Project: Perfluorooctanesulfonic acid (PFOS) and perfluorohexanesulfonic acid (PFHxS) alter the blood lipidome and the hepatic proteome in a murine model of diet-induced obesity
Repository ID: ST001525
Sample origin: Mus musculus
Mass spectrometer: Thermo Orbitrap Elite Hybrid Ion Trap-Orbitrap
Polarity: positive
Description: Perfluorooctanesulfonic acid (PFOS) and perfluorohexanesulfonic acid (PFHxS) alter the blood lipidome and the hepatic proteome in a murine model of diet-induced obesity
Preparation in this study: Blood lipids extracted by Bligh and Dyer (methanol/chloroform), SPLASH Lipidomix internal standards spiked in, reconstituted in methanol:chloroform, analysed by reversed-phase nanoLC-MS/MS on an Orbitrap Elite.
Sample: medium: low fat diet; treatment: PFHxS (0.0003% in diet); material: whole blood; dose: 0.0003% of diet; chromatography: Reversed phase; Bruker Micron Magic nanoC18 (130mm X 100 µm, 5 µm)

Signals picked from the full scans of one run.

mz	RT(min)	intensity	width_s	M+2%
782.566	45.92	9.3e2	53	-
595.154	45.92	9.0e2	47	-
1265.320	45.92	8.7e2	34	-
1299.316	45.92	8.1e2	30	-
1060.252	45.92	7.1e2	21	-
908.236	45.95	2.8e3	34	-
987.210	45.95	1.4e3	39	-
698.217	45.95	1.2e3	35	-
827.191	45.95	1.0e3	83	-
428.606	45.95	9.4e2	20	-
1150.322	45.95	8.6e2	42	-
907.258	45.95	8.1e2	19	-
354.707	45.95	7.9e2	22	-
519.101	45.95	7.7e2	54	-
913.191	45.99	3.6e3	43	-
837.193	45.99	2.5e3	30	-
915.190	45.99	2.3e3	39	-
705.130	45.99	1.4e3	88	-
839.173	45.99	1.3e3	35	-
1222.342	45.99	1.2e3	105	-
982.254	45.99	9.7e2	82	-
429.682	45.99	9.7e2	42	-
699.217	45.99	8.8e2	18	-
527.158	46.02	4.8e3	37	19
480.205	46.02	1.4e3	91	-
839.192	46.02	1.3e3	32	-
529.119	46.02	1.0e3	46	-
911.235	46.02	8.4e2	44	-
1077.304	46.02	8.1e2	23	-
405.961	46.02	7.5e2	49	-
354.573	46.02	6.4e2	19	-
841.171	46.02	6.3e2	12	-
385.117	46.07	2.5e3	51	-
367.335	46.07	1.2e3	61	-
1301.315	46.07	1.2e3	111	-
354.667	46.07	1.0e3	59	-
355.469	46.07	8.8e2	26	-
543.134	46.15	3.4e3	56	-
428.529	46.15	1.4e3	46	-
354.649	46.15	1.1e3	54	-
619.115	46.15	7.8e2	27	-
618.117	46.15	7.8e2	41	-
495.265	46.15	7.7e2	63	-
860.181	46.26	1.2e3	75	-
428.689	46.26	9.2e2	24	-
429.709	46.26	7.6e2	15	-
354.772	46.26	7.4e2	22	-
355.362	46.26	6.2e2	22	-
429.652	46.29	1.6e3	74	-
428.466	46.29	1.5e3	20	-
355.546	46.29	1.4e3	43	-
428.452	46.29	1.4e3	20	-
355.452	46.29	1.3e3	38	-
429.563	46.29	1.3e3	49	-
354.599	46.29	1.3e3	23	-
355.552	46.29	1.2e3	20	-
429.691	46.29	1.2e3	50	-
355.494	46.29	1.2e3	18	-
429.455	46.29	1.2e3	45	-
355.328	46.29	1.2e3	30	-
428.555	46.29	1.1e3	42	-
354.592	46.29	1.0e3	26	-
355.474	46.29	9.9e2	59	-
354.653	46.29	6.2e2	30	-
429.739	46.33	1.7e3	30	-
429.618	46.33	1.4e3	69	-
354.659	46.33	1.2e3	30	-
428.499	46.33	1.0e3	85	-
429.571	46.33	1.0e3	24	-
429.502	46.33	9.8e2	59	-
355.488	46.33	9.1e2	31	-
355.482	46.33	9.0e2	34	-
429.677	46.33	8.3e2	32	-
354.627	46.33	8.2e2	93	-
355.379	46.33	7.1e2	22	-
523.132	46.33	6.5e2	13	-
429.434	46.39	1.4e3	32	-
429.581	46.42	1.5e3	18	-
429.643	46.42	1.4e3	15	-
428.661	46.42	1.3e3	46	-
429.591	46.42	1.3e3	28	-
354.750	46.42	9.7e2	15	-
355.388	46.42	8.8e2	28	-
428.459	46.48	1.0e3	15	-
355.585	46.48	7.4e2	12	-
714.089	46.48	7.3e2	25	-
414.270	46.51	3.3e3	20	-
721.201	46.51	6.1e2	29	-
429.476	46.54	1.6e3	43	-
429.529	46.54	1.4e3	55	-
429.519	46.54	1.4e3	36	-
428.611	46.54	1.1e3	24	-
355.505	46.54	1.1e3	62	-
389.112	46.54	1.0e3	37	-
545.132	46.54	1.0e3	37	-
766.155	46.54	9.7e2	21	-
376.259	46.54	8.6e2	21	-
354.572	46.54	8.3e2	22	-
915.170	46.54	8.1e2	47	-
354.726	46.54	7.1e2	34	-
476.039	46.54	6.7e2	44	-
931.201	46.59	3.3e3	56	-
934.201	46.59	1.2e3	47	-
428.427	46.59	1.2e3	16	-
1229.296	46.59	9.5e2	33	-
429.767	46.59	8.0e2	34	-
531.101	46.59	7.3e2	25	-
550.627	46.59	6.5e2	19	-
916.191	46.68	8.2e2	23	-
417.040	46.71	5.1e3	25	-
933.199	46.71	2.0e3	53	-
429.632	46.71	1.6e3	49	-
428.598	46.71	1.4e3	27	-
428.697	46.71	1.3e3	32	-
354.701	46.71	1.1e3	44	-
859.203	46.71	1.0e3	26	-
746.567	46.74	8.4e2	24	-
640.071	46.74	6.8e2	19	-
429.441	46.77	2.9e3	14	-
735.571	46.77	1.4e3	36	-
354.696	46.77	1.3e3	44	-
355.422	46.77	1.3e3	22	-
354.688	46.77	1.2e3	35	-
907.258	46.77	1.1e3	43	-
587.161	46.77	1.1e3	29	-
354.802	46.77	1.1e3	23	-
355.456	46.77	1.0e3	11	-
763.592	46.77	1.0e3	24	-
877.177	46.77	9.9e2	12	-
690.195	46.77	9.5e2	26	-
726.138	46.77	8.7e2	40	-
695.113	46.77	8.7e2	14	-
1156.277	46.77	8.2e2	38	-
429.464	46.83	1.2e3	58	-
354.595	46.83	1.1e3	32	-
428.651	46.87	1.2e3	37	-
571.184	46.87	1.0e3	38	-
1150.323	46.87	8.1e2	32	-
355.541	46.95	9.4e2	49	-
636.162	47.02	6.9e2	15	-
706.207	47.08	4.1e3	80	-
354.722	47.08	2.0e3	23	-
384.950	47.08	9.0e2	26	-
523.417	47.11	1.7e3	19	-
354.608	47.11	1.3e3	64	-
428.475	47.20	3.8e3	109	-
429.700	47.20	2.8e3	19	-
429.447	47.20	2.6e3	23	-
355.549	47.20	2.1e3	11	-
429.725	47.20	2.1e3	48	-
428.442	47.20	1.8e3	105	-
355.339	47.20	1.8e3	28	-
355.434	47.20	1.7e3	32	-
692.140	47.20	9.9e2	33	-
723.141	47.27	6.2e3	23	36
429.495	47.27	4.1e3	24	-
429.569	47.27	3.5e3	36	-
429.683	47.27	3.5e3	27	-
429.552	47.27	3.5e3	48	-
428.617	47.27	3.2e3	71	-
428.520	47.27	3.0e3	52	-
428.449	47.27	2.9e3	20	-
354.805	47.27	2.9e3	20	-
429.668	47.27	2.8e3	61	-
429.454	47.27	2.7e3	44	-
383.044	47.27	2.1e3	76	-
355.501	47.27	2.1e3	47	-
355.346	47.27	2.1e3	40	-
354.714	47.27	1.9e3	23	-
429.654	47.27	1.9e3	43	-
429.712	47.27	1.8e3	19	-
384.041	47.27	1.7e3	32	-
430.735	47.27	1.7e3	18	-
430.511	47.27	1.5e3	32	-
354.765	47.27	1.5e3	23	-
430.715	47.27	1.4e3	28	-
428.530	47.34	2.3e3	40	-
355.532	47.34	2.1e3	50	-
355.566	47.34	2.1e3	46	-
428.588	47.34	2.1e3	18	-
355.447	47.34	1.9e3	30	-
428.544	47.34	1.7e3	36	-
429.440	47.41	4.6e3	52	-
402.989	47.41	2.4e3	22	-
429.733	47.41	2.4e3	44	-
355.429	47.41	2.3e3	30	-
428.509	47.41	2.3e3	40	-
430.440	47.41	2.3e3	78	-
429.661	47.41	2.2e3	36	-
416.073	47.41	1.9e3	56	-
354.582	47.41	1.6e3	26	-
428.561	47.48	3.3e3	51	-
428.658	47.48	3.2e3	51	-
354.673	47.48	2.4e3	30	-
370.085	47.48	2.4e3	57	-
983.256	47.48	2.3e3	56	-
1220.343	47.48	2.3e3	64	-
429.717	47.48	2.3e3	40	-
429.521	47.48	2.0e3	32	-
369.428	47.48	1.7e3	32	-
355.351	47.48	1.6e3	34	-
428.609	47.48	1.4e3	34	-
692.154	47.55	7.1e3	45	-
354.193	47.55	4.5e3	36	-
838.195	47.55	3.2e3	96	-
429.629	47.55	3.2e3	33	-
429.615	47.55	2.6e3	55	-
428.718	47.55	2.4e3	44	-
429.604	47.55	2.3e3	40	-
429.575	47.55	2.2e3	37	-
428.398	47.55	2.1e3	30	-
428.602	47.55	2.1e3	30	-
730.139	47.55	2.1e3	45	-
354.791	47.55	1.8e3	42	-
515.412	47.55	1.7e3	50	-
417.040	47.61	1.1e4	46	-
908.236	47.61	5.2e3	77	-
428.740	47.61	4.1e3	44	-
429.579	47.61	3.9e3	30	-
429.507	47.61	3.3e3	69	-
429.500	47.61	2.9e3	21	-
428.489	47.61	2.8e3	104	-
656.139	47.61	2.8e3	66	-
640.071	47.61	2.7e3	47	-
361.031	47.61	2.7e3	75	-
354.807	47.61	2.7e3	25	-
428.428	47.61	2.3e3	59	-
582.102	47.61	2.2e3	48	-
429.778	47.61	2.1e3	41	-
771.077	47.61	2.0e3	39	-
550.627	47.61	1.7e3	37	-
531.102	47.61	1.5e3	21	-
355.468	47.68	2.3e3	41	-
428.669	47.68	2.3e3	55	-
557.151	47.75	1.0e4	60	-
689.197	47.75	6.5e3	41	-
1081.259	47.75	6.4e3	120	-
1264.322	47.75	5.2e3	37	-
1008.362	47.75	4.5e3	37	72
428.631	47.75	3.7e3	52	-
429.545	47.75	3.6e3	45	-
879.197	47.75	3.6e3	21	-
693.153	47.75	3.5e3	50	-
1083.381	47.75	3.4e3	21	-
1044.262	47.75	3.4e3	37	-
930.265	47.75	3.1e3	29	-
911.214	47.75	3.1e3	60	-
428.566	47.75	3.0e3	52	-
1228.298	47.75	2.9e3	68	-
355.416	47.75	2.9e3	48	-
519.102	47.75	2.9e3	109	-
916.192	47.75	2.8e3	68	-
429.488	47.75	2.7e3	100	-
491.035	47.75	2.7e3	71	-
787.108	47.75	2.7e3	50	-
587.161	47.75	2.6e3	29	-
936.218	47.75	2.6e3	45	-
429.741	47.75	2.6e3	63	-
766.155	47.75	2.5e3	52	-
609.988	47.75	2.4e3	25	-
946.198	47.75	2.4e3	56	-
633.149	47.75	2.4e3	60	-
945.198	47.75	2.3e3	60	-
837.235	47.75	2.3e3	50	-
471.135	47.75	2.2e3	36	-
577.518	47.75	2.2e3	76	-
751.194	47.75	2.2e3	33	-
769.132	47.75	2.1e3	25	-
839.193	47.75	2.1e3	80	-
402.021	47.75	2.1e3	68	-
1333.345	47.75	2.1e3	60	-
714.090	47.75	2.0e3	21	-
1023.214	47.75	2.0e3	25	-
443.140	47.75	1.9e3	40	-
476.040	47.75	1.7e3	48	-
429.596	47.82	3.0e3	68	-
1221.344	47.82	2.5e3	68	-
429.531	47.82	2.5e3	65	-
559.149	47.82	2.5e3	52	-
429.694	47.82	2.2e3	87	-
929.266	47.95	8.5e3	27	-
543.134	47.95	6.3e3	47	-
861.182	47.95	4.0e3	29	-
558.152	47.95	3.9e3	64	-
429.586	47.95	3.4e3	59	-
982.255	47.95	2.8e3	43	-
761.200	47.95	2.4e3	25	-
1010.236	47.95	2.3e3	77	-
405.961	47.95	1.9e3	31	-
714.109	47.95	1.7e3	29	-
487.076	47.95	1.5e3	50	-
385.117	48.02	4.1e3	36	-
429.515	48.02	2.7e3	68	-
788.612	48.02	1.5e3	32	-
429.674	48.10	2.6e3	69	-
355.517	48.10	1.7e3	20	-
364.357	48.21	5.4e3	35	-
369.428	48.21	1.9e3	31	-
354.191	48.27	3.8e3	40	-
428.608	48.27	2.9e3	47	-
428.515	48.27	2.6e3	68	-
853.228	48.27	2.5e3	64	-
403.018	48.27	2.1e3	31	-
428.394	48.27	1.4e3	31	-
428.389	48.34	3.1e3	60	-
852.229	48.34	2.3e3	36	-
428.448	48.34	2.2e3	44	-
355.601	48.34	1.2e3	40	-
428.688	48.41	2.1e3	42	-
401.021	48.48	8.5e3	100	-
686.437	48.48	7.6e3	91	-
427.927	48.48	6.5e3	28	-
1335.345	48.48	5.6e3	31	-
836.235	48.48	4.5e3	88	-
1225.298	48.48	4.1e3	81	-
736.541	48.48	4.0e3	35	-
1334.345	48.48	3.6e3	86	-
1082.380	48.48	3.6e3	35	-
1025.214	48.48	3.5e3	42	-
730.140	48.48	3.3e3	17	-
683.007	48.48	3.3e3	27	-
354.346	48.48	2.9e3	31	-
531.102	48.48	2.8e3	27	-
570.546	48.48	2.7e3	76	-
1023.214	48.48	2.5e3	17	-
429.448	48.48	2.3e3	40	-
746.568	48.48	2.1e3	35	-
649.666	48.48	2.0e3	23	-
752.194	48.48	1.9e3	24	-
355.335	48.68	6.5e3	19	-
429.438	48.68	6.2e3	12	-
360.067	48.68	6.2e3	35	-
1083.381	48.68	5.0e3	32	-
354.657	48.68	4.8e3	35	-
429.644	48.68	4.7e3	15	-
440.206	48.68	4.3e3	99	-
354.571	48.68	3.8e3	24	-
987.209	48.68	3.3e3	54	-
429.496	48.68	3.1e3	43	-
428.728	48.68	2.9e3	24	-
428.435	48.68	2.2e3	19	-
601.177	48.74	4.6e3	48	-
354.782	48.74	4.4e3	39	-
621.113	48.74	3.2e3	112	-
354.683	48.80	5.4e3	28	-
354.738	48.80	5.4e3	28	-
354.724	48.80	5.3e3	64	-
355.458	48.80	5.1e3	43	-
428.574	48.80	4.1e3	40	-
354.576	48.80	3.0e3	24	-
354.347	48.80	3.0e3	28	-
355.451	48.87	4.9e3	39	-
354.645	48.99	7.5e3	48	-
1044.263	48.99	7.1e3	44	-
837.194	48.99	5.7e3	116	-
355.516	48.99	5.1e3	28	-
852.248	48.99	4.6e3	47	-
760.200	48.99	4.3e3	39	-
354.560	48.99	4.0e3	47	-
354.594	48.99	3.7e3	39	-
428.411	48.99	3.7e3	39	-
354.775	49.06	8.2e3	36	-
383.141	49.06	8.1e3	52	-
355.338	49.06	6.7e3	24	-
636.162	49.06	6.6e3	28	-
429.488	49.06	5.4e3	44	-
355.354	49.06	5.4e3	48	-
354.711	49.06	5.3e3	47	-
429.524	49.06	4.9e3	55	-
355.571	49.06	4.7e3	55	-
354.695	49.06	4.7e3	32	-
383.101	49.06	4.6e3	43	-
354.732	49.06	4.3e3	43	-
428.640	49.06	4.0e3	43	-
699.055	49.06	4.0e3	36	-
429.575	49.06	3.8e3	51	-
354.542	49.13	7.1e3	60	-
624.198	49.13	6.3e3	60	-
428.661	49.13	6.3e3	16	-
759.571	49.13	5.7e3	40	-
355.397	49.13	5.3e3	59	-
432.265	49.13	5.3e3	47	-
494.050	49.13	5.2e3	36	-
355.580	49.13	4.7e3	67	-
626.037	49.13	4.5e3	32	-
354.565	49.13	4.3e3	32	-
732.552	49.13	4.0e3	27	-
429.750	49.13	3.9e3	43	-
428.404	49.13	3.4e3	35	-
471.136	49.13	3.2e3	31	-
355.532	49.20	6.7e3	47	-
355.361	49.20	6.3e3	55	-
768.135	49.20	3.9e3	43	-
771.077	49.20	2.9e3	82	-
354.806	49.27	7.1e3	71	-
355.465	49.33	6.8e3	44	-
354.674	49.33	5.7e3	51	-
428.739	49.33	5.5e3	59	-
354.699	49.40	6.3e3	64	-
787.108	49.40	4.6e3	40	-
